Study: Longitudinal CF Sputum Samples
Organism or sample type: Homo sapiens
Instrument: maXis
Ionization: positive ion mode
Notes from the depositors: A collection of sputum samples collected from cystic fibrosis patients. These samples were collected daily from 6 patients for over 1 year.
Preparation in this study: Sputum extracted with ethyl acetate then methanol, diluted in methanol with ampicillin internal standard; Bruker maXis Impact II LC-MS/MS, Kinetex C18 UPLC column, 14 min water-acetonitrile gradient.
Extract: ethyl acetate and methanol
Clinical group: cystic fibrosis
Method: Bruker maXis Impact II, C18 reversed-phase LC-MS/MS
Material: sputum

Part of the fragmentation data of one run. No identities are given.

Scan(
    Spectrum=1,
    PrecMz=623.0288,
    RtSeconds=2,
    mz=[475.994,540.010,623.031],
    abundance=[37.7,93.3,100.0]
)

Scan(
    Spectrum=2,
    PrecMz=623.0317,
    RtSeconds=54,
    mz=[455.985,477.986,540.003,623.034],
    abundance=[31.8,43.5,75.2,100.0]
)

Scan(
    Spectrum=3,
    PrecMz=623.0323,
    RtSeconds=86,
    mz=[229.924,231.122,269.939,274.935,316.949,350.965,377.356,385.011,393.979,394.909,413.972,415.973,455.979,475.993,477.997,492.003,540.001,540.999,542.000,558.006,577.920,623.037],
    abundance=[16.4,13.5,16.5,18.7,12.8,12.2,12.8,14.9,22.6,16.9,23.2,11.9,24.1,26.4,25.0,11.7,81.6,15.8,18.5,31.8,18.0,100.0]
)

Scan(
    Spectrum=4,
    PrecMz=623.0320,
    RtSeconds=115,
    mz=[99.101,148.081,186.958,264.898,290.007,291.955,329.952,351.951,393.834,393.965,395.967,415.976,455.982,457.985,475.996,477.991,494.036,538.002,540.005,541.010,558.026,623.035],
    abundance=[15.4,13.3,15.0,14.5,12.3,12.5,11.8,12.1,13.1,21.7,16.0,22.5,40.5,16.4,24.9,24.8,17.7,16.4,73.4,13.7,24.6,100.0]
)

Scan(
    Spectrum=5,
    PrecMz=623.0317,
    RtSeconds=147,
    mz=[269.938,271.925,289.941,308.930,349.969,380.148,388.056,393.969,394.960,402.874,415.962,430.236,432.812,460.927,475.983,494.888,540.004,540.743,541.038,558.017,562.830,623.037],
    abundance=[15.2,13.2,19.5,13.6,14.3,18.1,13.1,48.8,12.9,12.4,15.0,22.8,12.0,12.2,12.5,15.3,85.0,16.5,11.8,19.0,11.7,100.0]
)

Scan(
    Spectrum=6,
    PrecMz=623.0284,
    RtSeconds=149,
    mz=[175.133,203.126,218.935,222.880,287.946,331.944,349.970,351.963,351.985,393.971,413.981,437.963,448.884,476.000,477.004,477.991,481.025,528.905,539.380,540.011,540.998,623.028],
    abundance=[8.7,8.8,11.3,10.1,10.9,9.3,14.2,11.7,13.6,8.4,19.2,8.1,7.9,19.6,10.4,22.6,10.4,9.1,8.1,45.8,8.8,100.0]
)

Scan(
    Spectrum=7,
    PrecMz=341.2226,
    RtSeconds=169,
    mz=[83.058,84.082,86.098,110.071,111.074,114.052,122.026,132.099,141.139,175.145,184.110,185.126,201.122,212.143,228.107,236.177,274.211,276.171,280.164,295.148,315.204,332.710],
    abundance=[8.6,10.1,18.8,100.0,14.4,12.7,15.2,9.1,10.6,9.3,9.8,21.5,9.2,10.5,11.1,10.7,22.2,18.7,43.2,11.7,12.5,13.1]
)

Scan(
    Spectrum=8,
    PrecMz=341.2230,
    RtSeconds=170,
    mz=[93.042,110.071,115.085,129.103,129.135,136.074,185.129,211.143,229.149,253.169,256.199,263.185,274.212,280.162,284.190,297.203,315.205,316.153,319.723,332.710,333.208,341.218],
    abundance=[10.2,100.0,4.6,6.7,7.7,4.1,19.9,4.8,6.1,10.3,4.2,6.8,7.3,25.9,7.7,5.5,5.2,4.2,4.8,4.4,5.5,5.0]
)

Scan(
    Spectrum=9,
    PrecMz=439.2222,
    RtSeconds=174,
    mz=[110.071,129.101,143.117,144.081,171.111,173.050,199.104,215.140,227.102,239.118,267.110,277.152,300.156,320.118,352.191,354.169,354.668,355.176,397.158,423.919,424.143,432.744],
    abundance=[12.9,24.8,28.6,10.5,17.4,10.9,16.2,67.2,22.9,13.1,34.4,18.9,11.0,12.6,12.6,100.0,24.2,17.2,14.4,12.2,10.7,11.9]
)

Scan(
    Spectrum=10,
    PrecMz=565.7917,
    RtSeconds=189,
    mz=[110.071,129.101,186.121,200.137,208.104,223.107,226.114,229.116,243.146,330.178,371.235,374.240,399.227,451.169,455.221,472.145,474.263,538.847,557.281,563.481,563.814,565.791],
    abundance=[11.7,32.2,7.3,10.0,9.1,8.8,27.1,7.3,7.9,6.6,7.0,13.7,6.4,6.5,8.5,7.2,7.1,8.4,6.4,7.1,8.9,100.0]
)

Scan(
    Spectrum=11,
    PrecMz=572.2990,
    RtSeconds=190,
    mz=[129.103,185.103,187.143,201.125,203.107,204.099,229.153,231.095,240.135,245.088,291.142,313.184,338.185,357.216,361.097,375.210,416.688,442.225,464.719,507.268,507.762,543.267],
    abundance=[52.0,33.6,36.7,32.3,33.6,42.7,100.0,89.6,43.8,38.7,42.7,75.2,38.5,36.9,33.6,35.0,34.7,34.5,48.5,60.0,52.0,32.3]
)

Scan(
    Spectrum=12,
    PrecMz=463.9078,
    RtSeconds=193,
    mz=[110.071,120.081,129.100,136.073,185.058,215.138,216.096,216.144,244.093,249.122,265.154,267.111,277.116,352.194,354.173,378.143,396.150,424.146,452.754,454.239,455.239,462.249],
    abundance=[66.5,45.8,22.1,14.4,19.0,100.0,17.5,14.3,18.4,15.1,12.4,24.6,14.0,16.5,13.7,14.7,22.1,23.8,12.4,28.6,21.6,19.8]
)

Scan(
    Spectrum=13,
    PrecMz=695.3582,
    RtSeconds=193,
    mz=[101.071,201.095,215.137,283.153,322.137,357.173,399.210,407.198,481.211,489.166,498.505,510.664,531.088,637.334,662.785,675.127,677.148,686.712,686.845,692.332,693.349,695.358],
    abundance=[5.7,5.3,24.9,5.2,7.7,4.7,4.9,4.7,6.9,5.2,5.7,5.2,5.1,4.8,5.2,6.5,4.8,4.6,8.0,8.9,4.6,100.0]
)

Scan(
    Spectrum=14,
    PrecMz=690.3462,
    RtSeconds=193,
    mz=[86.104,136.079,167.083,185.089,190.048,199.104,201.115,215.141,226.127,229.154,230.116,233.094,258.142,435.190,436.192,442.241,472.278,506.225,509.949,669.304,688.401,690.345],
    abundance=[7.7,16.2,10.3,12.3,11.7,9.9,9.6,8.8,12.6,9.8,7.7,14.4,10.4,100.0,19.5,8.6,8.5,12.1,9.1,8.6,8.3,13.5]
)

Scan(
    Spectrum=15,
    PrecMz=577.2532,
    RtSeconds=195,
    mz=[120.083,136.074,166.085,203.102,229.112,241.084,247.112,276.134,277.114,301.073,301.129,302.079,338.100,358.172,421.680,430.693,432.131,484.222,573.241,577.250],
    abundance=[6.1,5.4,6.8,9.6,9.5,4.6,5.3,6.2,13.4,100.0,5.2,13.4,4.4,4.1,8.1,4.9,4.3,4.2,5.0,4.1]
)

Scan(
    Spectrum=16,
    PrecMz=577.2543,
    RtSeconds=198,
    mz=[120.080,166.087,185.166,203.107,213.162,276.133,277.118,294.149,301.073,302.077,413.133,421.681,430.693],
    abundance=[5.4,6.9,14.4,6.7,9.2,8.6,10.3,7.7,100.0,6.6,5.1,4.5,4.2]
)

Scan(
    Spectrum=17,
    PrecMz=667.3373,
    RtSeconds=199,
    mz=[155.083,173.091,201.115,210.140,213.090,229.149,230.115,231.113,242.148,251.101,297.158,325.148,343.227,385.190,410.251,413.675,467.219,538.739,566.232,607.952,632.289,664.367],
    abundance=[16.7,10.6,13.4,10.1,15.1,22.4,100.0,33.3,12.8,16.4,15.4,66.6,13.6,17.8,11.4,10.4,10.5,10.5,11.0,9.8,11.1,14.6]
)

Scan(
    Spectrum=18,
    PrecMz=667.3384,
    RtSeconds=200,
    mz=[116.067,171.079,213.085,214.095,215.140,229.152,230.111,231.117,292.081,297.155,298.115,325.152,343.197,410.240,454.205,465.245,468.191,521.784,638.778,664.282,664.345,665.344],
    abundance=[12.4,10.2,14.5,8.2,11.9,8.6,100.0,19.0,9.0,36.4,8.8,19.6,10.1,9.0,8.4,10.8,8.2,8.6,9.6,10.1,16.6,8.7]
)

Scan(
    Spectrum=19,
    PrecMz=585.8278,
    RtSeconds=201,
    mz=[129.100,155.080,166.088,185.164,189.125,201.126,213.158,215.137,229.154,260.111,275.144,276.139,292.166,373.212,440.271,462.776,476.756,526.295,526.818,583.029,584.284,585.830],
    abundance=[49.8,15.8,22.7,39.7,14.9,16.1,33.4,26.6,17.1,15.3,24.0,21.8,16.5,26.3,15.2,15.5,14.9,25.7,14.3,14.6,19.6,100.0]
)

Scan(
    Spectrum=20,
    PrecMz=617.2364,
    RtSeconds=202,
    mz=[120.079,129.103,166.086,185.164,186.165,213.161,214.160,231.118,277.114,294.141,407.683,421.678,430.195,430.695,431.206,485.707,559.735,568.239,568.747,602.207,614.310,617.242],
    abundance=[12.2,10.3,33.1,100.0,13.2,43.4,10.6,13.8,36.3,11.2,13.0,29.3,22.3,18.3,11.2,28.3,10.1,14.0,14.9,13.1,14.0,10.8]
)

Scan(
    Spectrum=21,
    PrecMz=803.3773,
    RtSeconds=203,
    mz=[231.167,311.130,327.203,337.188,371.113,415.252,416.260,424.221,472.267,555.206,559.304,573.213,640.286,641.300,650.276,658.312,668.281,669.287,670.291,686.299,688.300,803.377],
    abundance=[15.3,17.2,14.7,13.7,16.8,93.8,22.5,22.8,13.3,33.0,50.8,42.8,19.2,15.2,17.4,25.7,100.0,30.5,17.4,54.2,14.5,94.2]
)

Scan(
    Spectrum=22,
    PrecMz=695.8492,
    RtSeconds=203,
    mz=[215.138,229.159,244.094,245.094,342.129,357.177,497.224,509.243,514.257,564.225,574.310,596.296,613.315,650.316,674.351,675.351,678.335,680.344,685.354,687.344,693.317,695.846],
    abundance=[10.9,20.0,48.7,10.9,11.6,40.2,20.6,10.8,12.8,10.1,14.0,15.6,14.0,17.7,19.0,10.1,13.7,10.1,15.4,15.4,11.2,100.0]
)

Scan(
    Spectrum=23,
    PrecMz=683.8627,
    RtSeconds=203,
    mz=[229.154,233.153,245.080,341.175,406.187,414.135,465.202,470.307,471.261,472.253,520.150,553.198,653.635,674.361,675.342,675.376,677.795,680.337,681.830,682.071,682.334,683.866],
    abundance=[6.7,4.6,4.4,4.9,5.1,5.1,5.0,9.1,4.7,5.3,5.1,5.1,5.5,13.5,7.5,12.0,4.6,4.9,6.8,4.6,6.9,100.0]
)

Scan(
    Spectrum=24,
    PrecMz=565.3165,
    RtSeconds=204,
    mz=[143.116,188.108,201.138,203.100,215.145,229.121,229.150,242.147,243.133,277.117,301.117,302.129,305.217,315.145,327.168,332.158,385.214,401.711,514.789,548.776,561.971,565.318],
    abundance=[8.3,8.7,7.6,9.9,8.3,8.2,11.9,7.7,8.2,9.3,15.3,8.3,8.1,8.0,8.0,8.8,16.2,9.0,12.5,8.4,7.9,100.0]
)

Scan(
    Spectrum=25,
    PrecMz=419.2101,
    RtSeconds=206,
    mz=[113.068,114.052,118.084,120.080,129.100,136.073,143.117,150.058,166.087,171.118,172.069,173.093,186.122,187.107,187.143,201.121,215.138,244.090,249.125,266.074,284.090,300.129],
    abundance=[19.1,29.5,13.2,91.4,38.2,40.9,73.3,37.5,46.8,20.9,30.2,14.8,19.3,15.2,100.0,14.6,26.9,20.7,71.1,19.6,19.7,27.1]
)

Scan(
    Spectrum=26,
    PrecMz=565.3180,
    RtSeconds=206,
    mz=[120.081,132.101,173.128,201.122,230.121,231.094,243.145,255.150,271.164,272.154,362.181,400.743,424.180,441.689,449.249,449.746,517.774,548.270,563.266,563.328,563.769,565.317],
    abundance=[5.8,6.6,4.9,4.8,4.4,5.3,4.5,4.8,4.3,7.4,4.6,4.9,4.2,4.4,8.3,6.6,5.1,5.8,5.3,5.9,7.2,100.0]
)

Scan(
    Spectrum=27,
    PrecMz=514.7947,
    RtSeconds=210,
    mz=[129.107,147.074,155.077,166.084,183.148,187.110,215.139,227.098,229.118,229.155,235.118,243.128,268.136,286.180,302.156,342.203,371.233,385.212,414.245,458.247,458.747,514.794],
    abundance=[15.0,16.1,19.1,15.2,15.5,15.7,26.0,17.2,20.8,29.3,14.9,16.5,21.5,17.7,16.5,15.2,15.8,22.5,16.3,28.4,22.4,100.0]
)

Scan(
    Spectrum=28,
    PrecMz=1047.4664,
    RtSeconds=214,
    mz=[201.121,210.091,364.191,451.243,483.221,498.786,507.299,533.212,585.252,617.368,654.298,791.404,805.422,811.035,821.375,873.852,911.381,922.004,981.437,984.391,1029.522,1047.470],
    abundance=[4.9,3.8,4.5,3.9,4.0,4.5,4.7,4.0,4.0,4.2,4.3,4.1,4.6,5.9,4.5,4.9,3.7,3.8,4.0,4.2,3.9,100.0]
)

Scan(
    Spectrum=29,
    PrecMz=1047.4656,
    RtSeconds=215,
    mz=[272.157,329.152,358.176,454.218,474.254,572.291,573.249,575.298,585.241,591.268,623.310,645.365,719.647,787.350,833.161,876.362,890.987,896.124,925.906,950.019,1044.497,1047.462],
    abundance=[3.9,3.6,6.1,3.8,3.4,3.9,4.0,3.6,4.3,3.8,4.0,4.9,4.3,3.6,3.4,7.7,3.7,6.4,3.7,3.6,5.8,100.0]
)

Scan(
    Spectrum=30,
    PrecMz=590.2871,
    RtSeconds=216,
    mz=[102.054,136.074,159.077,165.056,182.081,187.070,193.098,229.157,239.104,240.105,265.117,293.111,322.150,340.161,350.133,368.144,395.199,421.217,439.229,440.230,503.246,536.280],
    abundance=[17.0,100.0,12.0,20.7,86.5,17.4,33.1,12.9,74.1,13.5,16.1,26.4,21.1,27.0,36.1,20.2,13.0,40.1,66.9,23.8,14.1,11.7]
)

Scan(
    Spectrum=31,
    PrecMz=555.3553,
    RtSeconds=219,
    mz=[120.082,129.102,130.085,137.080,157.135,182.081,201.123,212.090,227.177,229.119,229.157,258.146,311.170,325.142,326.154,438.239,496.356,496.386,525.821,552.293,553.624,555.354],
    abundance=[10.2,15.1,15.6,9.8,10.3,10.8,8.6,9.6,14.3,10.3,12.8,14.4,9.7,10.9,13.8,12.6,11.0,8.4,12.5,10.7,8.2,100.0]
)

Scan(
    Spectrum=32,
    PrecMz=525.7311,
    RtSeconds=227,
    mz=[120.084,129.102,136.073,150.067,159.094,169.083,187.083,187.108,201.119,203.066,229.154,230.113,239.081,240.133,256.110,260.196,273.133,274.136,279.172,416.158,499.702,525.729],
    abundance=[19.8,57.6,18.3,19.6,30.9,26.5,20.6,18.1,23.5,21.8,29.5,15.9,22.2,19.6,22.7,50.8,100.0,24.9,17.0,18.1,19.5,29.2]
)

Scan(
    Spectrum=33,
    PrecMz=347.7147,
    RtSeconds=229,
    mz=[86.095,110.070,111.068,120.081,132.099,138.067,178.133,178.166,201.127,206.125,223.154,224.157,233.138,242.145,248.103,251.151,252.151,268.174,302.165,316.176,344.167,345.170],
    abundance=[24.9,62.9,8.2,13.7,21.4,14.3,51.2,7.0,7.2,9.4,71.0,15.2,9.8,11.6,7.8,100.0,18.8,9.1,20.4,15.6,34.4,12.8]
)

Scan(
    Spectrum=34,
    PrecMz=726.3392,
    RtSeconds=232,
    mz=[115.089,129.103,136.075,229.152,294.180,316.107,355.159,373.167,405.159,449.674,477.214,494.806,514.290,583.300,717.342,717.844,718.328,722.414,723.861,724.038,724.374,726.338],
    abundance=[2.8,10.3,4.0,9.7,6.0,3.8,7.0,4.8,2.8,3.0,3.2,2.8,4.1,3.2,3.6,2.9,3.0,3.3,2.9,3.0,5.8,100.0]
)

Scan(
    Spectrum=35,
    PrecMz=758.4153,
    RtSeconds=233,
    mz=[187.107,215.085,215.138,217.086,279.131,288.151,401.235,508.788,532.325,558.299,572.287,606.020,614.840,615.846,616.339,621.389,637.761,651.371,665.366,665.869,749.398,756.717],
    abundance=[100.0,14.5,14.3,12.5,14.1,31.5,12.3,11.7,16.3,17.0,11.5,11.5,13.9,14.5,19.7,11.3,11.9,11.6,25.4,43.8,15.9,18.5]
)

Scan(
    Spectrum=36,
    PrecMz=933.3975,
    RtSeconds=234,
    mz=[245.185,332.213,429.270,430.272,516.303,517.302,518.315,582.254,697.275,721.351,796.344,797.345,798.346,809.372,818.863,858.355,858.846,867.348,867.860,875.396,884.406,933.390],
    abundance=[23.3,8.5,100.0,27.4,34.1,16.9,7.1,24.6,7.6,7.3,20.6,8.7,8.2,8.3,9.2,11.8,23.0,12.4,18.2,8.8,9.6,22.8]
)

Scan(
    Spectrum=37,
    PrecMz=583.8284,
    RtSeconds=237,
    mz=[189.123,200.103,212.101,214.116,229.153,242.151,257.123,317.179,325.187,385.222,398.240,413.214,414.212,438.235,453.245,454.243,498.304,509.267,524.284,525.290,526.298,527.299],
    abundance=[61.4,100.0,50.9,22.9,26.6,35.2,26.9,54.3,49.5,27.2,27.9,70.5,25.3,27.1,61.8,25.5,37.6,31.6,44.1,31.9,98.1,27.7]
)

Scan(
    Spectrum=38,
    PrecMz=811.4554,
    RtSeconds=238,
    mz=[155.080,187.112,224.103,229.154,243.133,244.126,252.133,294.184,351.201,352.207,389.184,461.246,549.258,567.271,583.237,614.291,648.224,652.370,657.380,680.360,809.454,811.448],
    abundance=[18.3,14.8,10.4,55.6,10.3,15.0,33.2,15.8,22.6,11.4,23.6,10.2,12.5,27.3,10.8,13.2,10.1,14.2,13.2,40.5,12.1,100.0]
)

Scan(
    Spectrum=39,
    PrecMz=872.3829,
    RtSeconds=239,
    mz=[229.150,389.218,400.174,605.358,688.322,691.718,756.367,771.313,792.339,843.139,843.620,843.875,844.383,849.383,850.715,853.122,853.151,861.620,869.894,870.472,870.862,872.382],
    abundance=[2.0,1.9,1.9,3.0,1.9,2.4,3.6,1.9,1.9,2.3,3.5,4.0,2.7,1.9,2.1,2.3,2.4,2.2,1.9,2.0,1.9,100.0]
)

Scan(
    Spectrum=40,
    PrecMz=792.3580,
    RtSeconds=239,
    mz=[229.153,230.159,274.089,454.191,472.204,530.246,559.232,585.297,588.351,658.292,773.323,789.437],
    abundance=[100.0,17.8,4.3,5.8,4.5,4.6,5.9,6.8,5.1,4.0,4.4,4.7]
)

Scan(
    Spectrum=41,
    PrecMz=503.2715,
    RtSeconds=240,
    mz=[120.079,127.088,129.103,141.100,147.111,169.096,186.126,197.090,201.122,202.124,214.119,230.076,235.105,271.173,288.203,329.145,379.192,397.202,417.245,433.218,451.224,503.267],
    abundance=[40.8,26.2,20.7,20.0,22.0,23.4,21.5,46.9,100.0,20.5,39.9,32.4,19.3,23.4,20.0,97.8,21.0,45.2,52.5,22.0,34.8,23.8]
)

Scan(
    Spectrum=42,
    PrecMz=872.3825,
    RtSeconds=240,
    mz=[129.122,244.124,279.136,373.243,373.272,386.723,552.243,573.819,632.726,643.269,756.401,761.355,813.381,819.672,844.135,862.410,868.368,868.627,869.866,870.397,870.474,872.383],
    abundance=[4.1,5.7,6.7,5.8,3.8,4.5,3.8,4.3,3.8,5.4,4.8,3.9,4.0,4.4,4.1,4.0,8.0,4.3,8.7,4.4,4.8,100.0]
)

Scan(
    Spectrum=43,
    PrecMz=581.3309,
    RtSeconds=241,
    mz=[86.097,129.102,136.074,186.123,226.114,233.149,262.119,263.141,319.142,386.170,386.193,398.276,486.249,493.349,496.357,515.224,517.341,537.638,537.968,548.282,556.797,581.332],
    abundance=[10.8,15.4,11.7,10.7,25.8,39.2,12.3,13.1,18.4,12.0,12.8,14.3,18.2,10.9,25.1,10.5,25.3,12.1,19.9,13.2,15.2,100.0]
)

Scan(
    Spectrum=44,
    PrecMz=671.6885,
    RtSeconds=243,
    mz=[120.081,263.138,264.142,265.147,295.171,323.173,457.266,585.296,616.655,669.306],
    abundance=[6.7,100.0,18.9,6.0,5.5,12.3,8.7,9.6,4.2,4.3]
)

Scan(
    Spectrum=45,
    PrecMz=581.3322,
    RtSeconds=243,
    mz=[84.078,86.095,129.096,159.086,199.186,203.139,215.136,226.122,231.095,233.152,284.126,376.243,386.175,446.772,450.683,496.360,517.288,517.330,543.961,575.652,579.754,581.333],
    abundance=[18.4,15.5,15.4,16.6,16.4,20.7,22.6,34.1,20.2,36.1,20.6,15.9,17.8,16.3,14.8,37.4,16.0,15.8,17.5,16.7,42.2,100.0]
)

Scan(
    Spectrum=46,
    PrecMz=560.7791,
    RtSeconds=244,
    mz=[132.100,136.077,166.086,213.084,223.107,224.116,231.171,237.122,251.101,269.123,270.114,287.134,370.171,380.144,381.149,398.164,399.165,493.228,494.225,497.232,498.238,511.252],
    abundance=[19.0,25.9,11.7,12.8,96.6,13.4,21.9,12.2,83.2,13.3,19.2,22.1,15.4,100.0,21.8,93.1,12.3,27.2,11.9,37.1,12.8,14.7]
)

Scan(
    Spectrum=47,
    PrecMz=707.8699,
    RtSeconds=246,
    mz=[167.080,231.168,280.164,298.173,413.239,415.254,416.258,417.258,430.157,562.325,576.307,583.788,584.285,592.799,635.321,635.836,640.326,640.828,649.330,698.870,699.359,707.865],
    abundance=[19.4,13.9,14.5,13.0,18.7,100.0,21.1,13.9,15.5,20.5,15.6,37.5,17.0,17.6,20.2,14.7,67.5,22.0,20.2,13.8,13.4,82.2]
)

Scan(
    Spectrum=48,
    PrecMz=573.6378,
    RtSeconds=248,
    mz=[86.094,129.101,130.063,141.099,169.096,183.112,201.122,213.082,227.168,229.117,268.165,280.156,329.182,330.166,345.252,397.205,407.267,497.265,497.609,497.936,498.265,542.274],
    abundance=[11.7,36.2,9.1,15.9,16.2,11.4,100.0,9.6,9.7,9.7,13.3,8.4,11.8,23.0,8.3,8.6,18.7,46.4,36.3,12.3,9.1,12.0]
)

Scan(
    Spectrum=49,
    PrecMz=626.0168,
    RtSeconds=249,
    mz=[120.079,132.075,166.085,184.067,200.187,229.118,243.105,319.183,452.725,483.173,507.728,533.286,549.296,563.794,576.665,608.646,620.002,621.688,622.030,623.024,624.058,626.019],
    abundance=[17.4,39.4,26.3,17.8,14.9,20.8,37.1,25.0,16.4,14.3,16.1,21.0,15.1,21.5,17.0,15.3,31.6,19.0,16.0,27.1,21.6,100.0]
)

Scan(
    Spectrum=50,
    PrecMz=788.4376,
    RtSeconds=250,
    mz=[173.097,229.157,243.134,244.136,302.135,303.138,328.219,356.214,374.231,387.220,397.210,415.216,416.236,500.306,511.294,528.299,529.305,544.265,639.335,657.345,658.354,788.442],
    abundance=[17.1,13.5,26.6,12.0,65.4,18.2,11.5,19.0,15.9,35.3,13.1,100.0,14.9,22.8,13.3,65.0,17.2,26.0,22.5,39.4,21.9,52.3]
)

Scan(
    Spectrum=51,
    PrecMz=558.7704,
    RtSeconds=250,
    mz=[110.071,129.101,185.129,201.025,213.159,225.116,229.153,242.156,245.185,263.137,313.188,314.170,316.165,406.166,427.252,465.707,467.471,486.236,509.237,511.233,554.314,558.773],
    abundance=[12.7,17.0,15.6,10.9,13.6,10.6,12.1,10.6,12.0,12.8,13.1,11.1,12.3,10.5,12.7,18.1,11.2,12.4,11.9,11.5,10.7,100.0]
)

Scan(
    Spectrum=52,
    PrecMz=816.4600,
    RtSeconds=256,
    mz=[159.089,272.170,297.153,300.171,315.166,357.186,414.212,428.256,483.237,484.221,501.244,502.248,517.294,569.311,586.334,587.348,596.317,614.329,615.325,709.406,727.415,816.463],
    abundance=[10.9,11.7,18.8,24.8,23.4,10.8,11.7,32.3,20.7,10.3,10.5,11.4,19.4,12.3,31.6,11.4,24.0,25.1,15.2,10.8,19.6,100.0]
)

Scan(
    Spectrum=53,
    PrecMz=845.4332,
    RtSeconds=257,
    mz=[221.091,229.155,347.163,415.254,416.259,562.330,563.327,700.308,730.868,752.048,773.906,777.885,786.902,787.385,822.608,825.340,836.441,839.381,843.113,843.420,843.630,845.431],
    abundance=[9.0,8.8,8.6,34.0,16.2,19.0,16.0,7.9,10.3,8.8,8.1,19.7,11.6,14.2,8.6,9.4,10.5,8.8,9.9,15.6,17.9,100.0]
)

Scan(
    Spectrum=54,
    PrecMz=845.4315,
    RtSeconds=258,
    mz=[229.150,243.170,298.178,304.159,415.256,473.226,535.804,547.152,562.319,693.854,708.458,725.956,760.549,787.403,794.861,842.425,843.134,843.378,843.450,843.620,843.883,845.437],
    abundance=[40.0,14.7,15.0,18.9,50.6,17.3,16.3,15.3,27.9,14.8,15.7,18.8,18.8,24.1,24.4,14.5,18.5,38.1,23.0,39.8,18.2,100.0]
)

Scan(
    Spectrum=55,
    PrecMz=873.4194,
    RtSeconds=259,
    mz=[86.096,158.047,231.167,388.097,455.206,473.196,486.228,501.184,502.184,571.994,572.215,573.227,574.241,576.313,584.315,643.256,644.263,645.264,756.343,757.346,866.451,870.800],
    abundance=[6.8,7.5,7.5,30.7,6.2,14.0,10.6,48.6,25.4,6.5,100.0,32.4,5.1,5.1,4.9,73.4,29.1,6.3,18.5,7.6,5.8,5.0]
)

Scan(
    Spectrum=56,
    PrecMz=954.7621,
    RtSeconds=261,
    mz=[116.070,318.144,415.235,535.284,572.323,572.797,586.301,600.822,614.324,632.348,729.388,730.394,731.411,732.372,733.360,751.374,876.461,877.463,878.477,885.796,891.478,892.484],
    abundance=[25.0,25.4,16.0,20.0,12.5,11.0,12.4,10.8,12.6,10.9,100.0,65.7,10.6,14.0,14.9,12.1,27.4,27.2,17.7,10.2,17.1,11.5]
)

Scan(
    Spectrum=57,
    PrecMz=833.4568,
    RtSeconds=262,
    mz=[215.136,216.147,229.155,486.250,487.264,509.273,558.295,584.817,585.319,585.827,614.351,614.850,615.344,635.342,665.361,665.859,666.359,800.438,801.440,827.471,831.479,833.463],
    abundance=[100.0,18.7,32.1,44.7,16.9,20.0,30.3,66.8,55.6,68.9,26.3,30.9,32.4,23.1,91.1,67.7,30.0,58.7,16.7,24.6,32.6,25.1]
)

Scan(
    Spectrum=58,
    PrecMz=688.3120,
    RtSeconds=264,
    mz=[104.053,130.114,132.079,159.090,160.095,187.087,187.148,212.101,230.146,240.097,290.134,291.134,295.143,301.152,318.121,318.185,343.131,357.210,371.141,529.229,557.217,671.289],
    abundance=[16.3,10.3,9.0,100.0,21.3,15.3,8.4,11.8,8.4,44.8,16.2,10.8,8.2,31.0,11.9,38.2,9.3,9.2,47.0,11.0,22.4,8.7]
)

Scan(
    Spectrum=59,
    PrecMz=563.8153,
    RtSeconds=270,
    mz=[129.098,170.060,174.127,187.110,197.157,229.155,242.948,244.123,254.159,263.135,284.121,302.174,312.159,379.225,380.235,401.230,407.243,408.243,426.248,451.262,468.752,484.684],
    abundance=[42.8,54.1,58.9,45.0,38.5,61.0,52.8,46.3,55.9,61.0,42.4,83.5,100.0,48.9,46.8,69.7,96.1,52.4,49.8,42.4,46.8,48.5]
)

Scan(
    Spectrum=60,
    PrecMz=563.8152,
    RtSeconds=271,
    mz=[86.094,102.052,110.072,118.085,120.082,127.126,140.051,159.086,173.126,185.084,201.124,254.159,294.138,302.163,312.158,332.160,351.710,379.229,397.240,408.265,449.238,523.025],
    abundance=[42.9,32.3,41.6,94.1,46.4,35.2,33.1,34.7,43.7,39.7,47.7,49.3,31.5,72.5,100.0,33.6,45.3,40.5,37.1,33.9,34.9,32.3]
)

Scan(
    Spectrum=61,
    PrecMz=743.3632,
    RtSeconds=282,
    mz=[120.079,229.062,246.097,288.117,288.201,323.659,349.151,402.668,412.961,462.176,480.187,518.207,564.311,579.264,593.685,598.593,654.109,688.684,699.596,734.350,735.350,743.367],
    abundance=[18.0,22.6,40.6,19.9,24.6,20.0,23.7,18.0,18.0,21.0,23.7,20.7,29.5,22.6,19.2,18.0,19.0,18.8,21.9,20.5,19.0,100.0]
)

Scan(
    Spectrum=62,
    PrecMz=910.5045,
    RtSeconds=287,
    mz=[169.134,170.134,175.093,229.154,230.160,249.141,324.151,373.155,418.135,425.278,426.271,458.245,459.240,486.235,487.234,583.292,654.352,655.351,682.362,682.420,683.355,684.371],
    abundance=[38.0,17.6,10.7,68.7,23.0,10.1,8.8,28.2,10.2,49.1,10.6,32.9,9.0,100.0,37.9,18.0,18.8,11.7,64.0,12.5,40.9,9.3]
)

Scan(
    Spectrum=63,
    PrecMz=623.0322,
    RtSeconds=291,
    mz=[84.076,110.069,173.127,189.077,201.118,254.112,272.937,330.163,331.954,332.160,353.023,353.962,355.052,413.985,455.982,492.201,540.009,558.012,558.810,578.144,591.782,623.039],
    abundance=[14.4,13.8,18.2,15.4,17.9,13.3,16.4,14.8,13.6,14.4,15.1,13.8,12.9,18.8,18.4,15.7,54.4,16.9,14.6,16.7,13.8,100.0]
)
